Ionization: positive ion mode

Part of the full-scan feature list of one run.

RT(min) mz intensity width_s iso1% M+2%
15.69 601.505 2.1e1 4 - -
15.69 509.475 2.0e1 4 - -
15.69 497.457 1.8e1 3 - -
15.70 539.500 3.5e1 17 - -
15.70 498.468 3.3e1 4 - -
15.70 619.560 2.8e1 5 - -
15.70 273.160 2.0e1 5 - -
15.70 500.483 1.8e1 7 - -
15.70 103.965 1.7e1 9 - -
15.70 513.488 1.5e1 10 - -
15.70 608.562 6.4e1 4 - -
15.70 144.986 5.7e1 7 - -
15.70 661.583 3.2e1 7 - -
15.70 541.525 2.2e1 4 - -
15.71 550.496 7.4e1 15 - -
15.71 606.553 6.7e1 28 - -
15.71 546.464 3.6e1 15 - -
15.71 678.634 3.5e1 4 - -
15.71 142.991 2.3e1 6 - -
15.71 514.509 1.9e1 4 - -
15.72 664.618 4.2e1 7 46 -
15.72 644.568 4.1e1 4 - -
15.72 633.563 2.6e1 3 - -
15.72 598.585 2.6e1 7 - -
15.72 530.330 1.7e1 8 - -
15.72 718.684 1.4e1 4 - -
15.72 519.428 1.3e1 3 - -
15.73 648.595 5.1e1 14 - -
15.73 600.505 3.7e1 4 - -
15.73 553.523 3.6e1 6 - -
15.73 492.425 2.0e1 3 - -
15.73 457.263 1.7e1 5 - -
15.74 182.967 6.1e1 7 - -
15.74 551.501 3.7e1 5 - -
15.74 656.578 2.8e1 12 - -
15.74 720.684 1.5e1 7 - -
15.75 576.515 6.6e1 4 - -
15.75 560.484 4.6e1 25 - -
15.75 338.331 3.9e1 3 - -
15.75 782.523 3.8e1 10 - -
15.75 512.489 3.8e1 6 - -
15.75 555.529 3.7e1 15 - -
15.75 597.566 2.5e1 5 - -
15.75 102.134 1.9e1 7 - -
15.75 215.125 1.6e1 6 - -
15.75 508.451 5.1e1 17 - -
15.75 101.016 2.1e1 8 - -
15.75 1167.540 1.7e1 4 - -
15.76 141.984 6.4e1 4 - -
15.76 636.600 6.1e1 9 - -
15.76 602.522 6.0e1 14 - -
15.76 634.589 5.8e1 6 - -
15.76 600.369 5.7e1 6 - -
15.76 498.478 3.2e1 3 - -
15.76 494.431 2.8e1 4 - -
15.76 541.506 2.7e1 3 - -
15.76 245.875 2.5e1 5 - -
15.76 633.354 1.9e1 5 - -
15.77 568.529 7.4e1 9 - -
15.77 485.306 5.4e1 5 - -
15.77 588.516 5.3e1 8 - -
15.77 569.553 3.3e1 10 - -
15.77 369.183 1.5e1 4 - -
15.78 813.445 6.4e1 3 - -
15.78 582.558 6.0e1 12 - -
15.78 144.983 6.0e1 3 - -
15.78 565.510 5.0e1 32 - -
15.78 615.510 2.5e1 3 - -
15.78 702.630 2.3e1 4 - -
15.78 472.453 1.4e1 5 - -
15.79 660.596 4.3e1 14 - -
15.79 406.299 3.8e1 4 - -
15.79 586.496 3.3e1 5 - -
15.79 542.521 3.1e1 4 - -
15.79 587.501 2.4e1 6 - -
15.79 677.608 2.2e1 4 - -
15.79 693.622 1.5e1 5 - -
15.80 632.568 5.9e1 14 - -
15.80 393.204 5.5e1 5 - -
15.80 579.530 4.6e1 4 - -
15.80 496.453 3.6e1 10 - -
15.80 648.401 1.7e1 3 - -
15.81 688.607 3.6e1 7 - -
15.81 549.479 3.3e1 11 - -
15.81 480.394 3.3e1 3 - -
15.81 284.898 2.3e1 5 - -
15.81 513.499 1.6e1 3 - -
15.81 650.606 5.9e1 9 - -
15.81 529.335 4.6e1 6 - -
15.81 520.444 4.5e1 5 - -
15.81 678.621 3.4e1 4 - -
15.81 570.551 2.9e1 8 - -
15.81 528.516 2.7e1 8 - -
15.81 686.617 2.5e1 3 - -
15.81 165.997 1.5e1 4 - -
15.82 548.481 5.6e1 4 - -
15.82 510.472 4.8e1 4 - -
15.82 593.539 4.7e1 12 - -
15.82 565.523 4.2e1 4 - -
15.82 537.491 3.8e1 4 - -
15.82 617.552 3.1e1 6 - -
15.82 688.619 2.9e1 6 - -
15.82 659.573 2.9e1 5 - -
15.82 558.457 2.7e1 6 - -
15.82 645.571 2.4e1 5 - -
15.82 468.439 2.2e1 4 - -
15.83 536.477 6.4e1 7 - -
15.83 186.976 4.9e1 3 - -
15.83 498.466 3.5e1 3 - -
15.83 575.493 3.0e1 5 - -
15.83 532.452 3.0e1 9 - -
15.83 714.639 2.7e1 8 - -
15.83 680.644 2.7e1 11 - -
15.83 509.451 2.4e1 8 - -
15.83 728.657 1.6e1 5 - -
15.84 540.514 6.5e1 11 - -
15.84 526.493 6.0e1 3 - -
15.84 646.585 5.3e1 14 - -
15.84 666.627 3.5e1 5 - -
15.84 520.462 2.9e1 4 - -
15.84 661.607 2.3e1 4 - -
15.84 521.465 2.0e1 4 - -
15.84 442.290 1.9e1 5 - -
15.85 562.490 6.6e1 8 59 -
15.85 644.559 4.4e1 10 - -
15.85 975.478 4.2e1 5 - -
15.85 158.964 2.3e1 8 - -
15.85 740.628 1.4e1 6 - -
15.86 184.987 6.4e1 6 - -
15.86 636.588 5.6e1 7 - -
15.86 485.316 5.3e1 7 - -
15.86 676.630 4.1e1 6 - -
15.86 692.647 3.9e1 3 - -
15.86 572.489 3.0e1 8 - -
15.86 535.462 2.8e1 13 - -
15.86 142.992 2.4e1 8 - -
15.86 560.475 4.4e1 10 - -
15.86 665.636 2.2e1 5 - -
15.86 629.547 2.0e1 5 - -
15.86 215.127 1.7e1 6 - -
15.86 519.435 1.6e1 4 - -
15.86 165.999 1.4e1 5 - -
15.87 140.997 5.5e1 17 - -
15.87 643.542 2.8e1 5 - -
15.87 518.436 2.7e1 12 - -
15.88 618.550 6.8e1 21 - -
15.88 562.495 6.4e1 5 - -
15.88 144.986 6.0e1 7 - -
15.88 534.466 4.4e1 12 - -
15.88 614.512 4.3e1 5 - -
15.88 635.577 4.0e1 13 - -
15.88 649.603 3.7e1 3 - -
15.88 782.517 3.1e1 5 - -
15.88 589.507 2.9e1 4 - -
15.88 555.532 2.8e1 7 - -
15.88 532.439 2.7e1 4 - -
15.89 536.483 6.1e1 15 - -
15.89 664.624 5.2e1 11 - -
15.89 602.515 5.2e1 4 - -
15.89 605.528 4.2e1 5 - -
15.89 378.199 4.1e1 4 - -
15.89 486.473 1.5e1 5 - -
15.89 541.398 1.4e1 4 - -
15.90 738.424 7.1e1 3 - -
15.90 548.483 5.7e1 15 - -
15.90 507.239 3.8e1 3 - -
15.90 217.083 3.2e1 3 - -
15.90 541.520 2.7e1 8 - -
15.90 827.432 2.6e1 3 - -
15.90 643.566 2.0e1 9 - -
15.90 103.962 1.8e1 5 - -
15.90 519.424 1.8e1 4 - -
15.90 101.513 1.6e1 9 - -
15.91 622.583 6.2e1 6 - -
15.91 616.538 6.2e1 9 56 -
15.91 145.956 3.0e1 5 - -
15.91 787.410 2.7e1 6 - -
15.91 507.436 2.0e1 2 - -
15.91 689.626 1.9e1 5 - -
15.91 284.906 1.7e1 9 - -
15.91 720.685 1.4e1 3 - -
15.91 524.478 6.9e1 13 - -
15.91 569.534 3.7e1 3 - -
15.91 686.613 3.5e1 4 - -
15.91 674.622 3.4e1 4 - -
15.91 589.517 3.3e1 7 - -
15.91 645.560 2.7e1 9 - -
15.91 561.484 2.6e1 6 - -
15.91 480.428 2.1e1 6 - -
15.91 804.490 1.8e1 4 - -
15.92 576.506 7.4e1 13 - -
15.92 568.546 7.1e1 10 - -
15.92 496.456 3.3e1 5 - -
15.92 146.983 2.9e1 15 - -
15.92 721.515 2.8e1 4 - -
15.92 498.474 2.8e1 6 - -
15.92 523.468 2.3e1 5 - -
15.93 554.526 7.1e1 74 - -
15.93 577.518 4.1e1 4 - -
15.93 553.524 3.6e1 6 - -
15.93 520.450 2.9e1 7 - -
15.93 677.629 2.6e1 5 - -
15.93 625.588 2.6e1 3 - -
15.93 567.307 1.7e1 3 - -
15.94 620.561 7.3e1 6 - -
15.94 634.585 6.4e1 7 - -
15.94 636.604 5.7e1 5 - -
15.94 607.559 4.6e1 3 - -
15.94 660.586 4.5e1 5 - -
15.94 508.460 4.2e1 14 - -
15.94 182.963 4.1e1 6 - -
15.94 549.485 3.7e1 8 - -
15.94 611.426 3.3e1 3 - -
15.94 586.496 3.1e1 5 - -
15.94 525.491 2.5e1 3 - -
15.94 601.520 2.3e1 4 - -
15.95 582.548 6.6e1 12 - -
15.95 616.529 5.3e1 2 - -
15.95 700.623 2.5e1 3 - -
15.95 696.603 2.5e1 7 - -
15.95 506.438 2.5e1 8 - -
15.95 504.415 2.2e1 4 - -
15.95 482.440 2.1e1 7 - -
15.95 182.191 1.7e1 8 - -
15.96 567.526 4.7e1 24 - -
15.96 623.595 3.1e1 6 - -
15.96 680.662 2.5e1 11 - -
15.96 427.273 2.3e1 6 - -
15.96 544.442 1.8e1 7 - -
15.97 618.554 7.4e1 21 - -
15.97 635.589 4.2e1 7 - -
15.97 658.586 3.9e1 8 - -
15.97 674.611 3.5e1 3 - -
15.97 614.521 3.1e1 3 - -
15.97 507.251 2.7e1 4 - -
15.97 464.393 1.3e1 5 - -
15.97 648.594 5.6e1 4 - -
15.97 676.621 5.6e1 8 - -
15.97 512.488 4.2e1 18 - -
15.97 688.622 3.7e1 4 - -
15.97 927.154 1.8e1 3 - -
15.98 630.552 5.1e1 24 - -
15.98 609.575 4.3e1 25 - -
15.98 607.545 4.2e1 7 - -
15.98 652.620 3.9e1 4 - -
15.98 273.160 2.6e1 7 - -
15.98 716.647 2.4e1 8 - -
15.98 215.121 1.9e1 3 - -
15.99 616.372 6.5e1 3 - -
15.99 624.594 6.1e1 15 - -
15.99 633.376 5.3e1 4 - -
15.99 690.635 4.3e1 4 - -
15.99 603.521 3.7e1 6 - -
15.99 591.532 3.7e1 4 - -
15.99 511.470 3.2e1 8 - -
15.99 181.121 3.1e1 4 - -
15.99 640.518 3.1e1 2 - -
15.99 525.483 3.1e1 4 - -
15.99 619.381 2.7e1 4 - -
15.99 645.574 2.5e1 7 - -
15.99 587.484 2.4e1 3 - -
15.99 684.591 2.3e1 4 - -
15.99 158.967 2.1e1 7 - -
15.99 129.990 1.5e1 6 - -
16.00 632.558 6.2e1 11 - -
16.00 537.484 3.5e1 3 - -
16.00 451.249 2.8e1 4 - -
16.00 101.517 1.5e1 4 - -
16.01 496.460 4.4e1 12 - -
16.01 413.246 4.1e1 3 - -
16.01 621.579 4.0e1 16 - -
16.01 586.491 2.7e1 3 - -
16.01 514.492 2.2e1 5 - -
16.01 457.269 2.1e1 5 - -
16.01 559.459 2.1e1 3 - -
16.01 657.583 1.6e1 3 - -
16.02 397.271 5.2e1 9 - -
16.02 610.584 4.7e1 8 - -
16.02 577.504 4.2e1 5 - -
16.02 605.548 4.1e1 8 - -
16.02 647.577 3.7e1 5 - -
16.02 631.549 2.6e1 5 - -
16.02 702.629 2.3e1 3 - -
16.02 142.993 2.1e1 4 - -
16.02 679.634 1.8e1 4 - -
16.02 389.246 6.9e1 3 - -
16.02 660.592 5.3e1 16 - -
16.02 228.194 4.1e1 3 - -
16.02 182.969 3.8e1 5 - -
16.02 553.517 3.7e1 8 - -
16.02 186.151 1.4e1 4 - -
16.03 568.538 7.1e1 5 - -
16.03 590.520 7.0e1 5 - -
16.03 275.269 4.8e1 4 - -
16.03 630.557 4.6e1 4 - -
16.03 310.722 4.5e1 3 - -
16.03 600.502 3.2e1 11 - -
16.03 628.547 2.9e1 4 - -
16.03 494.430 2.6e1 3 - -
16.03 492.423 2.4e1 6 - -
16.03 523.465 2.0e1 4 - -
16.03 442.291 1.6e1 4 - -
16.04 582.548 5.8e1 4 - -
16.04 579.522 5.3e1 3 - -
16.04 662.613 5.0e1 11 - -
16.04 581.544 4.5e1 38 - -
16.04 927.186 1.8e1 3 78 -
16.04 740.636 1.5e1 5 - -
16.05 638.604 5.4e1 3 55 -
16.05 605.538 5.4e1 7 - -
16.05 901.475 5.0e1 5 - -
16.05 678.625 3.9e1 7 - -
16.05 690.633 3.3e1 6 - -
16.05 338.325 3.0e1 5 - -
16.05 569.558 2.5e1 4 - -
16.05 528.510 2.5e1 11 - -
16.05 102.132 2.0e1 13 - -
16.05 170.094 1.5e1 7 - -
16.06 184.987 5.9e1 5 - -
16.06 672.601 4.2e1 5 - -
16.06 529.352 3.1e1 4 - -
16.06 170.098 1.4e1 5 - -
16.07 632.568 6.4e1 7 - -
16.07 656.563 3.3e1 4 - -
16.07 535.463 2.6e1 6 - -
16.07 700.626 2.2e1 5 - -
16.07 597.579 2.0e1 4 - -
16.08 811.440 6.4e1 5 - -
16.08 540.520 5.3e1 4 - -
16.08 546.456 3.1e1 5 - -
16.08 537.475 3.0e1 3 - -
16.08 659.592 2.2e1 4 - -
16.08 687.598 1.6e1 6 - -
16.08 602.525 5.4e1 12 - -
16.08 534.469 4.8e1 4 - -
16.08 637.596 3.3e1 11 - -
16.08 597.562 2.8e1 4 - -
16.08 482.443 2.6e1 5 - -
16.08 265.960 1.8e1 3 - -
16.09 628.534 3.7e1 2 - -
16.09 427.280 3.1e1 5 - -
16.09 715.133 1.7e1 5 - -
16.10 596.572 6.8e1 4 - -
16.10 644.570 4.9e1 12 - -
16.10 182.964 4.7e1 5 - -
16.10 702.613 3.1e1 4 - -
16.10 494.441 3.1e1 6 - -
16.10 626.600 2.4e1 8 - -
16.10 705.645 2.3e1 5 - -
16.10 928.149 1.5e1 4 - -
16.11 441.276 4.5e1 4 - -
16.11 522.471 4.4e1 14 - -
16.11 617.539 3.7e1 7 - -
16.11 665.627 2.3e1 7 - -
16.11 484.453 1.9e1 7 - -
16.12 568.546 7.4e1 3 - -
16.12 658.576 4.1e1 14 - -
16.12 603.524 3.8e1 6 - -
16.12 614.528 3.3e1 9 - -
16.12 670.580 2.9e1 13 - -
16.12 680.639 2.7e1 5 - -
16.12 546.473 2.4e1 5 - -
16.12 643.562 2.1e1 5 - -
16.12 701.635 2.0e1 3 - -
16.12 250.177 1.4e1 4 - -
16.13 634.581 7.2e1 9 - -
16.13 506.445 2.0e1 12 - -
16.13 129.995 1.8e1 6 - -
16.13 550.499 6.7e1 24 - -
16.13 636.590 6.6e1 4 - -
16.13 625.593 2.7e1 9 - -
16.13 716.646 2.5e1 4 - -
16.13 612.611 1.9e1 6 - -
16.13 559.468 1.6e1 3 - -
16.14 576.509 6.4e1 6 - -
16.14 524.485 5.6e1 16 - -
16.14 602.529 5.5e1 3 - -
16.14 551.501 4.2e1 9 - -
16.14 586.493 3.6e1 6 - -
16.14 146.982 3.3e1 37 - -
16.14 659.580 2.4e1 3 - -
16.14 103.965 2.4e1 8 - -
16.14 677.629 2.0e1 4 - -
16.14 927.161 1.7e1 6 - -
16.15 608.567 7.0e1 22 - -
16.15 662.608 5.1e1 3 - -
16.15 686.617 3.6e1 7 - -
16.15 606.351 1.8e1 6 - -
16.15 640.625 1.6e1 5 - -
16.16 596.563 5.7e1 7 - -
16.16 607.556 4.1e1 3 - -
16.16 546.463 3.1e1 14 - -
16.16 112.520 1.9e1 11 - -
16.16 136.025 1.7e1 3 - -
16.17 604.536 7.4e1 15 - -
16.17 549.474 3.0e1 12 - -
16.17 597.578 3.0e1 6 - -
16.17 702.632 2.5e1 5 - -
16.17 140.999 2.3e1 2 - -
16.17 406.316 1.8e1 11 - -
